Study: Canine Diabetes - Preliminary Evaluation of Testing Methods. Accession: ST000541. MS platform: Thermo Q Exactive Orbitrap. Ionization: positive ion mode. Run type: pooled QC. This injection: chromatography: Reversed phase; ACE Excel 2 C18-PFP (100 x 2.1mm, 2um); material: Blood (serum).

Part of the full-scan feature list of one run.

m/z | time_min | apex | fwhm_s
394.3517 | 15.34 | 1.5e5 | 4
128.1180 | 15.34 | 3.6e5 | 6
81.5203 | 15.35 | 2.0e5 | 2
91.0083 | 15.35 | 2.9e5 | 2
856.5820 | 15.35 | 2.5e5 | 48
92.5031 | 15.36 | 2.4e5 | 2
356.3511 | 15.36 | 2.5e5 | 2
338.3406 | 15.36 | 1.7e5 | 3
89.0081 | 15.38 | 4.2e5 | 5
87.0553 | 15.38 | 1.6e5 | 1
84.0637 | 15.38 | 6.1e5 | 4
70.9910 | 15.38 | 1.5e5 | 2
81.5204 | 15.39 | 1.9e5 | 3
91.0081 | 15.39 | 2.6e5 | 2
111.0528 | 15.40 | 2.2e5 | 7
92.0061 | 15.41 | 1.0e5 | 1
81.0447 | 15.41 | 3.2e5 | 10
70.9910 | 15.41 | 1.6e5 | 2
81.5203 | 15.42 | 2.0e5 | 1
350.3254 | 15.42 | 1.9e5 | 3
89.0080 | 15.42 | 4.0e5 | 1
89.5066 | 15.43 | 4.3e5 | 10
857.5857 | 15.44 | 1.4e5 | 36
70.9909 | 15.44 | 1.4e5 | 1
95.0604 | 15.45 | 2.3e5 | 35
81.0447 | 15.45 | 3.5e5 | 3
91.0083 | 15.45 | 3.0e5 | 3
86.0793 | 15.45 | 9.8e4 | 3
81.5204 | 15.46 | 1.7e5 | 2
89.0081 | 15.48 | 4.2e5 | 2
279.1584 | 15.48 | 2.0e5 | 3
407.2781 | 15.48 | 1.5e5 | 4
429.2604 | 15.48 | 1.1e5 | 4
92.0062 | 15.48 | 1.0e5 | 4
149.0229 | 15.48 | 1.7e5 | 4
92.5032 | 15.49 | 2.9e5 | 11
103.0502 | 15.49 | 2.6e5 | 118
151.0974 | 15.49 | 1.7e5 | 21
101.0344 | 15.49 | 1.3e5 | 1
115.0501 | 15.49 | 9.4e4 | 3
70.9910 | 15.49 | 1.6e5 | 4
88.0756 | 15.50 | 2.0e5 | 38
87.0916 | 15.51 | 1.8e5 | 3
111.9870 | 15.51 | 1.1e5 | 24
91.0083 | 15.52 | 3.0e5 | 2
81.5204 | 15.52 | 1.8e5 | 1
111.0534 | 15.53 | 2.0e5 | 6
89.5066 | 15.53 | 3.7e5 | 1
91.0083 | 15.53 | 3.1e5 | 3
89.0081 | 15.54 | 4.0e5 | 2
793.5921 | 15.54 | 1.0e5 | 44
92.0062 | 15.54 | 1.2e5 | 2
70.9910 | 15.56 | 1.6e5 | 6
112.0503 | 15.56 | 1.3e5 | 18
92.0062 | 15.56 | 1.2e5 | 1
87.0916 | 15.56 | 2.6e5 | 1
442.4065 | 15.57 | 9.4e4 | 29
92.0060 | 15.57 | 9.7e4 | 2
836.6081 | 15.58 | 6.9e5 | 103
859.6020 | 15.58 | 9.2e4 | 25
89.5066 | 15.59 | 4.1e5 | 1
311.2935 | 15.59 | 1.0e5 | 3
89.0081 | 15.59 | 4.4e5 | 4
91.0084 | 15.60 | 2.9e5 | 4
93.5030 | 15.62 | 9.5e4 | 1
84.0637 | 15.62 | 6.1e5 | 21
81.0447 | 15.62 | 5.7e5 | 2
89.5066 | 15.63 | 4.3e5 | 4
81.5204 | 15.63 | 1.9e5 | 3
111.0542 | 15.63 | 1.8e5 | 7
92.0063 | 15.63 | 1.2e5 | 4
112.0504 | 15.65 | 1.2e5 | 2
89.0081 | 15.66 | 4.1e5 | 3
372.1007 | 15.66 | 1.2e5 | 3
128.0818 | 15.66 | 2.6e5 | 8
115.0862 | 15.66 | 1.6e5 | 13
108.0683 | 15.66 | 1.5e5 | 1
519.1378 | 15.67 | 2.2e5 | 3
81.5203 | 15.67 | 1.9e5 | 1
559.1303 | 15.67 | 1.9e5 | 2
223.0626 | 15.67 | 9.3e4 | 3
371.1001 | 15.67 | 3.4e5 | 3
858.5971 | 15.67 | 1.7e5 | 36
111.1421 | 15.67 | 9.8e4 | 3
111.9865 | 15.68 | 1.2e5 | 11
88.0756 | 15.68 | 2.1e5 | 16
108.0683 | 15.68 | 1.6e5 | 8
114.5177 | 15.68 | 1.0e5 | 3
92.0062 | 15.68 | 1.1e5 | 5
78.9987 | 15.68 | 1.0e5 | 43
110.8971 | 15.68 | 9.1e4 | 2
371.3572 | 15.69 | 1.8e5 | 72
91.0082 | 15.70 | 3.0e5 | 1
149.0819 | 15.70 | 2.0e5 | 47
112.0503 | 15.70 | 1.3e5 | 3
103.0865 | 15.71 | 7.7e5 | 2
81.0447 | 15.71 | 4.1e5 | 4
70.9910 | 15.71 | 1.7e5 | 6
89.0081 | 15.71 | 4.1e5 | 1
87.0916 | 15.71 | 2.6e5 | 1
128.1180 | 15.72 | 5.5e5 | 3
111.0913 | 15.72 | 4.3e5 | 7
130.0973 | 15.72 | 1.0e5 | 5
155.1288 | 15.72 | 9.3e4 | 2
389.2676 | 15.72 | 1.1e5 | 7
89.5066 | 15.73 | 3.8e5 | 6
74.0600 | 15.73 | 5.9e5 | 57
126.0774 | 15.73 | 1.1e5 | 5
89.0081 | 15.74 | 4.2e5 | 2
81.0447 | 15.74 | 3.4e5 | 2
81.5204 | 15.74 | 2.1e5 | 3
781.5547 | 15.76 | 3.4e5 | 61
92.0063 | 15.76 | 1.4e5 | 3
270.2784 | 15.77 | 1.7e5 | 3
92.5031 | 15.78 | 3.0e5 | 13
89.0081 | 15.78 | 3.8e5 | 2
367.1883 | 15.79 | 1.4e5 | 3
101.5086 | 15.79 | 1.5e5 | 48
112.0504 | 15.79 | 1.3e5 | 3
149.0228 | 15.80 | 1.0e5 | 3
91.0084 | 15.80 | 3.4e5 | 4
110.9888 | 15.80 | 3.1e5 | 6
92.0062 | 15.80 | 9.8e4 | 3
127.1115 | 15.80 | 4.7e5 | 3
427.2440 | 15.80 | 3.2e5 | 3
405.2625 | 15.80 | 2.9e5 | 3
70.9910 | 15.80 | 1.9e5 | 6
109.1013 | 15.81 | 9.6e4 | 3
422.2890 | 15.81 | 4.2e5 | 3
174.0897 | 15.81 | 9.6e4 | 4
118.0279 | 15.81 | 2.8e5 | 236
81.0447 | 15.82 | 4.7e5 | 4
284.9101 | 15.82 | 2.0e5 | 199
81.5204 | 15.82 | 1.9e5 | 2
108.0683 | 15.82 | 1.5e5 | 3
96.0680 | 15.82 | 8.9e4 | 1
89.0081 | 15.83 | 4.0e5 | 3
92.0062 | 15.83 | 9.6e4 | 1
91.0080 | 15.84 | 3.0e5 | 1
89.0081 | 15.85 | 4.1e5 | 1
90.9767 | 15.85 | 1.3e5 | 72
91.0083 | 15.85 | 3.3e5 | 3
92.5031 | 15.85 | 2.5e5 | 1
111.9856 | 15.85 | 1.2e5 | 5
92.0063 | 15.86 | 1.1e5 | 2
84.0637 | 15.87 | 6.1e5 | 5
89.5066 | 15.87 | 3.9e5 | 2
70.9910 | 15.87 | 1.7e5 | 2
112.0504 | 15.87 | 1.1e5 | 1
792.5896 | 15.88 | 1.7e5 | 52
112.0485 | 15.88 | 1.3e5 | 4
87.0916 | 15.89 | 2.6e5 | 2
70.9910 | 15.89 | 1.8e5 | 2
110.9905 | 15.89 | 3.0e5 | 1
92.0061 | 15.89 | 1.3e5 | 2
103.0865 | 15.90 | 6.7e5 | 6
89.0081 | 15.90 | 4.2e5 | 2
89.5066 | 15.90 | 3.7e5 | 4
84.0637 | 15.90 | 6.2e5 | 13
256.9152 | 15.91 | 2.0e5 | 112
81.0447 | 15.92 | 4.0e5 | 2
92.5031 | 15.92 | 2.9e5 | 5
123.0791 | 15.92 | 2.0e5 | 3
115.0502 | 15.92 | 1.3e5 | 2
92.0061 | 15.92 | 1.0e5 | 2
129.0658 | 15.92 | 9.2e4 | 9
93.5030 | 15.92 | 9.2e4 | 6
837.6137 | 15.93 | 2.0e5 | 91
752.5572 | 15.94 | 9.0e4 | 24
81.5204 | 15.95 | 1.5e5 | 3
140.0679 | 15.95 | 2.2e5 | 39
92.0062 | 15.96 | 9.7e4 | 2
81.0447 | 15.96 | 4.2e5 | 3
87.0553 | 15.96 | 2.9e5 | 3
436.2303 | 15.96 | 1.9e5 | 82
99.0916 | 15.96 | 1.2e5 | 2
452.2392 | 15.98 | 2.2e5 | 56
81.5203 | 15.99 | 1.4e5 | 1
91.0083 | 15.99 | 2.8e5 | 2
92.0061 | 15.99 | 1.1e5 | 3
256.2627 | 16.00 | 7.6e5 | 3
89.0081 | 16.00 | 3.9e5 | 7
70.9910 | 16.00 | 1.8e5 | 8
91.0083 | 16.00 | 3.3e5 | 2
161.0819 | 16.00 | 9.6e4 | 3
142.9911 | 16.01 | 1.2e5 | 122
81.5203 | 16.01 | 1.6e5 | 2
92.0062 | 16.02 | 1.2e5 | 2
315.2520 | 16.02 | 5.3e5 | 3
337.2340 | 16.02 | 1.3e5 | 3
160.9825 | 16.03 | 1.4e5 | 69
332.2783 | 16.03 | 9.9e4 | 3
163.0975 | 16.03 | 2.0e5 | 12
142.0973 | 16.03 | 1.5e5 | 13
81.5203 | 16.04 | 1.5e5 | 1
92.0064 | 16.04 | 1.3e5 | 2
92.5031 | 16.04 | 2.9e5 | 7
91.0083 | 16.05 | 3.2e5 | 1
110.9890 | 16.05 | 3.1e5 | 12
111.9864 | 16.05 | 1.2e5 | 5
832.5820 | 16.05 | 3.2e5 | 92
89.5066 | 16.05 | 3.8e5 | 5
331.2832 | 16.05 | 1.2e5 | 3
87.0916 | 16.06 | 2.6e5 | 3
70.9910 | 16.06 | 1.9e5 | 3
255.6447 | 16.06 | 2.0e5 | 4
256.6425 | 16.06 | 9.0e4 | 3
235.1313 | 16.08 | 1.0e5 | 3
389.2676 | 16.08 | 1.5e5 | 3
86.0793 | 16.08 | 1.3e5 | 6
92.0062 | 16.08 | 9.5e4 | 3
140.9954 | 16.08 | 3.0e5 | 226
282.2783 | 16.09 | 1.8e5 | 3
429.2612 | 16.09 | 9.6e4 | 3
89.5066 | 16.09 | 3.4e5 | 1
112.0499 | 16.09 | 1.5e5 | 8
742.5328 | 16.09 | 9.5e4 | 12
207.0172 | 16.09 | 9.4e4 | 108
81.0447 | 16.10 | 4.2e5 | 4
81.5203 | 16.10 | 1.8e5 | 4
128.1181 | 16.11 | 5.6e5 | 1
126.1024 | 16.11 | 3.9e5 | 6
140.0816 | 16.11 | 3.9e5 | 1
91.0082 | 16.11 | 2.7e5 | 1
112.0865 | 16.11 | 2.2e5 | 19
108.0683 | 16.11 | 2.0e5 | 1
153.1132 | 16.11 | 1.9e5 | 2
174.0897 | 16.11 | 1.1e5 | 1
131.0815 | 16.11 | 9.6e4 | 6
155.1288 | 16.11 | 9.6e4 | 1
111.0533 | 16.11 | 2.4e5 | 8
92.0062 | 16.12 | 9.6e4 | 2
100.0110 | 16.12 | 1.6e5 | 84
127.1115 | 16.14 | 4.8e5 | 3
89.0080 | 16.14 | 3.6e5 | 1
427.2435 | 16.14 | 1.0e5 | 2
78.9987 | 16.14 | 1.1e5 | 34
744.5494 | 16.14 | 2.2e5 | 51
422.2895 | 16.14 | 1.4e5 | 3
89.5066 | 16.15 | 3.7e5 | 5
108.0683 | 16.16 | 1.3e5 | 1
92.0062 | 16.16 | 1.2e5 | 1
111.9864 | 16.16 | 1.2e5 | 8
70.9910 | 16.16 | 2.1e5 | 5
91.0084 | 16.17 | 3.5e5 | 5
93.5030 | 16.17 | 9.6e4 | 4
81.5204 | 16.18 | 1.6e5 | 1
92.0062 | 16.18 | 1.1e5 | 1
89.0081 | 16.19 | 4.0e5 | 5
70.9909 | 16.19 | 1.5e5 | 1
828.5495 | 16.19 | 1.5e5 | 34
833.5859 | 16.20 | 1.7e5 | 87
89.5066 | 16.20 | 3.8e5 | 2
92.0061 | 16.20 | 1.1e5 | 3
128.1180 | 16.21 | 4.8e5 | 1
126.1025 | 16.21 | 3.9e5 | 2
70.9909 | 16.21 | 1.5e5 | 1
111.9864 | 16.22 | 1.3e5 | 4
84.0637 | 16.22 | 6.3e5 | 16
110.9892 | 16.22 | 3.0e5 | 4
89.5066 | 16.23 | 3.5e5 | 4
89.0080 | 16.25 | 3.6e5 | 2
91.0083 | 16.25 | 3.4e5 | 3
81.5204 | 16.25 | 1.4e5 | 2
92.0062 | 16.26 | 1.1e5 | 7
90.5044 | 16.26 | 3.9e5 | 230
123.0790 | 16.27 | 1.7e5 | 2
96.0680 | 16.27 | 9.6e4 | 1
91.0083 | 16.29 | 3.4e5 | 3
89.5066 | 16.29 | 3.2e5 | 3
100.0139 | 16.29 | 1.8e5 | 245
70.9910 | 16.29 | 1.4e5 | 1
770.5714 | 16.30 | 1.4e5 | 15
91.0082 | 16.32 | 3.5e5 | 1
92.5031 | 16.32 | 3.2e5 | 20
70.9910 | 16.32 | 2.1e5 | 2
798.5902 | 16.33 | 1.3e5 | 68
81.5204 | 16.33 | 1.5e5 | 2
111.0508 | 16.34 | 3.1e5 | 23
93.5030 | 16.34 | 9.8e4 | 9
102.0659 | 16.34 | 9.2e4 | 16
91.0083 | 16.35 | 3.1e5 | 2
111.1424 | 16.35 | 1.0e5 | 2
81.0447 | 16.35 | 4.4e5 | 7
92.0063 | 16.36 | 1.3e5 | 1
174.0897 | 16.37 | 9.2e4 | 3
770.5707 | 16.37 | 1.4e5 | 25
91.0083 | 16.38 | 3.5e5 | 2
108.0683 | 16.38 | 1.4e5 | 3
445.3341 | 16.38 | 1.1e5 | 20
140.0816 | 16.38 | 3.7e5 | 10
101.0344 | 16.38 | 1.9e5 | 3
86.0793 | 16.38 | 1.3e5 | 1
796.5814 | 16.40 | 5.8e5 | 74
81.0447 | 16.40 | 4.4e5 | 2
89.5066 | 16.40 | 2.9e5 | 2
111.5188 | 16.41 | 7.0e5 | 2
87.0916 | 16.41 | 3.2e5 | 2
155.1288 | 16.41 | 9.1e4 | 11
768.5937 | 16.42 | 6.0e5 | 32
84.0637 | 16.43 | 5.6e5 | 6
81.0447 | 16.44 | 4.1e5 | 2
92.0063 | 16.44 | 1.1e5 | 5
431.7472 | 16.45 | 2.0e5 | 22
81.5204 | 16.46 | 1.3e5 | 1
84.0637 | 16.46 | 5.7e5 | 2
111.1423 | 16.46 | 9.3e4 | 2
122.0711 | 16.47 | 4.2e5 | 28
138.0659 | 16.47 | 1.1e5 | 7
110.8967 | 16.47 | 9.1e4 | 3
70.9910 | 16.47 | 1.8e5 | 2
81.5204 | 16.47 | 1.4e5 | 2
179.0924 | 16.47 | 9.0e4 | 1
107.0602 | 16.48 | 9.6e4 | 10
432.7485 | 16.48 | 9.2e4 | 12
89.5066 | 16.49 | 3.6e5 | 5
89.0081 | 16.50 | 3.4e5 | 1
91.0084 | 16.50 | 3.2e5 | 6
111.0539 | 16.50 | 1.6e5 | 2
81.5203 | 16.50 | 1.5e5 | 1
112.0503 | 16.50 | 1.3e5 | 6
70.9910 | 16.51 | 1.6e5 | 2
84.0637 | 16.52 | 6.0e5 | 3
131.0815 | 16.52 | 1.2e5 | 3
126.0660 | 16.52 | 9.6e4 | 5
86.0793 | 16.52 | 9.5e4 | 3
89.5066 | 16.53 | 3.4e5 | 3
70.9910 | 16.53 | 1.8e5 | 6
92.0061 | 16.53 | 1.2e5 | 2
432.2482 | 16.53 | 9.0e4 | 16
84.0637 | 16.53 | 5.8e5 | 1
81.0447 | 16.53 | 4.1e5 | 4
797.5853 | 16.54 | 3.3e5 | 74
92.0062 | 16.54 | 1.1e5 | 1
84.0637 | 16.55 | 5.2e5 | 1
81.5204 | 16.56 | 1.6e5 | 3
92.5032 | 16.56 | 3.2e5 | 17
92.0062 | 16.57 | 9.0e4 | 1
110.8970 | 16.58 | 1.1e5 | 2
111.1418 | 16.58 | 1.5e5 | 2
111.0540 | 16.58 | 1.8e5 | 1
91.0055 | 16.58 | 1.5e5 | 6
110.9876 | 16.59 | 2.4e5 | 2
111.1444 | 16.59 | 1.0e5 | 2
89.0081 | 16.59 | 3.5e5 | 7
81.0447 | 16.60 | 4.3e5 | 2
91.0084 | 16.61 | 3.3e5 | 6
112.0505 | 16.61 | 1.2e5 | 1
110.9899 | 16.61 | 3.2e5 | 9
413.2642 | 16.61 | 9.5e4 | 6
92.0063 | 16.62 | 1.1e5 | 3
730.5361 | 16.62 | 1.2e5 | 36
84.0637 | 16.63 | 6.6e5 | 4
285.6446 | 16.63 | 1.7e5 | 5
70.9910 | 16.63 | 1.9e5 | 2
92.0060 | 16.63 | 1.1e5 | 1
81.5204 | 16.64 | 1.7e5 | 4
149.0228 | 16.64 | 1.6e5 | 6
87.0916 | 16.64 | 9.9e4 | 1
141.9831 | 16.64 | 3.1e5 | 218
420.7551 | 16.64 | 2.1e5 | 37
111.0543 | 16.64 | 1.5e5 | 4
111.9855 | 16.64 | 1.2e5 | 1
731.6047 | 16.64 | 1.1e5 | 41
89.0081 | 16.65 | 3.3e5 | 3
91.0083 | 16.65 | 3.3e5 | 1
111.9863 | 16.66 | 1.1e5 | 1
81.0447 | 16.66 | 3.1e5 | 4
84.0637 | 16.67 | 6.7e5 | 4
89.5066 | 16.67 | 3.4e5 | 7
92.0063 | 16.67 | 1.3e5 | 5
91.0084 | 16.68 | 3.3e5 | 6
112.0493 | 16.68 | 1.3e5 | 14
631.1919 | 16.68 | 1.0e5 | 3
110.9888 | 16.68 | 3.3e5 | 1
111.9871 | 16.68 | 1.2e5 | 1
628.1935 | 16.69 | 6.0e5 | 3
89.5066 | 16.69 | 3.6e5 | 4
422.7611 | 16.69 | 1.1e5 | 30
433.7635 | 16.69 | 1.6e5 | 70
422.2633 | 16.70 | 1.1e5 | 24
111.5188 | 16.70 | 7.7e5 | 4
114.5181 | 16.70 | 9.3e4 | 6
85.0760 | 16.71 | 5.8e5 | 1
81.5204 | 16.71 | 1.8e5 | 5
111.9860 | 16.71 | 1.1e5 | 1
84.0637 | 16.71 | 6.7e5 | 1
795.6088 | 16.71 | 6.5e5 | 82
770.5888 | 16.71 | 1.3e5 | 3
89.0081 | 16.72 | 3.1e5 | 5
84.0637 | 16.73 | 7.0e5 | 1
85.0760 | 16.73 | 2.8e5 | 1
70.9910 | 16.73 | 1.8e5 | 5
358.3668 | 16.74 | 3.2e5 | 5
111.0549 | 16.74 | 1.6e5 | 7
81.5204 | 16.74 | 1.4e5 | 2
111.9860 | 16.74 | 1.1e5 | 2
92.5032 | 16.74 | 2.9e5 | 4
92.0062 | 16.74 | 1.3e5 | 4
113.0705 | 16.75 | 1.6e5 | 2
